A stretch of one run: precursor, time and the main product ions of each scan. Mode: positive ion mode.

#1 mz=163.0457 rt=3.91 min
    56.966=0.03
    80.946=0.18
    84.960=0.09
    98.956=0.06
    105.034=0.04
    116.966=0.28
    122.019=0.07
    138.034=0.10
    139.982=0.63
    140.030=1.00
    163.046=0.54

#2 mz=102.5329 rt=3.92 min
    56.965=1.00
    70.013=0.12
    79.018=0.41
    88.023=0.23

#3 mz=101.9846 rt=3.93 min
    56.965=1.00
    70.013=0.14
    79.018=0.52
    88.023=0.24

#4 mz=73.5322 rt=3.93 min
    56.050=1.00
    57.034=0.45
    62.157=0.06
    65.512=0.06
    67.101=0.07
    68.570=0.06
    69.676=0.06
    70.775=0.05

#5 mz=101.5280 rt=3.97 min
    56.965=1.00
    70.013=0.20
    79.018=0.57
    88.023=0.16

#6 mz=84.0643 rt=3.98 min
    56.050=1.00
    67.055=0.07

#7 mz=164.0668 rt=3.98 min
    56.965=0.03
    81.945=0.03
    82.014=0.20
    84.960=0.03
    91.055=0.02
    100.025=1.00
    116.967=0.03
    117.966=0.06
    118.035=0.31
    120.102=0.03
    123.040=0.16
    140.030=0.06
    140.982=0.11
    141.025=0.38
    141.051=0.02
    164.070=0.03

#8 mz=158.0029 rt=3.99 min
    56.965=0.05
    60.987=0.02
    78.997=0.21
    97.008=0.63
    102.013=0.02
    106.992=0.58
    112.076=0.03
    112.112=0.02
    120.024=0.06
    125.002=1.00
    130.008=0.10
    148.018=0.10
    158.003=0.03

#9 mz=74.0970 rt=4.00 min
    56.050=0.18
    57.034=0.07
    57.071=0.02
    71.390=0.02
    74.097=1.00

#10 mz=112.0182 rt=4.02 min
    56.965=0.56
    61.040=0.25
    68.008=0.53
    70.942=0.07
    77.013=0.71
    84.081=0.05
    86.018=0.44
    88.005=0.05
    89.002=1.00
    98.008=0.57
    100.029=0.05
    105.005=0.05
    108.990=0.04

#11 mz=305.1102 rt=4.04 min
    84.960=0.09
    106.083=0.04
    113.060=0.04
    115.989=0.05
    130.889=0.05
    215.941=0.05
    224.051=0.05
    293.728=0.04
    302.198=0.05
    305.109=1.00

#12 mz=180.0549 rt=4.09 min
    54.035=0.11
    56.965=1.00
    97.992=0.32
    103.007=0.04
    116.002=0.16
    139.018=0.03
    156.975=0.03
    159.992=0.03
    170.012=0.04
    174.985=0.23

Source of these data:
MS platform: Q Exactive Plus
Preparation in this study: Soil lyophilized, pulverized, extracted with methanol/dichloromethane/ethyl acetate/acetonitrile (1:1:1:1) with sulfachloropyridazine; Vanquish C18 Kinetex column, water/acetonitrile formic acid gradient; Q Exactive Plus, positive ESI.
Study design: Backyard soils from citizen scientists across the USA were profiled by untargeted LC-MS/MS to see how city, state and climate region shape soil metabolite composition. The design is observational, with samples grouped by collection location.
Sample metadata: state: OK; material: backyard soil; setting: city: Norman; method: C18 reverse phase, positive mode, Q Exactive Plus; extract: methanol/dichloromethane/ethyl acetate/acetonitrile 1:1:1:1
Title: Universtiy of Oklahoma USA soils 2019
MassIVE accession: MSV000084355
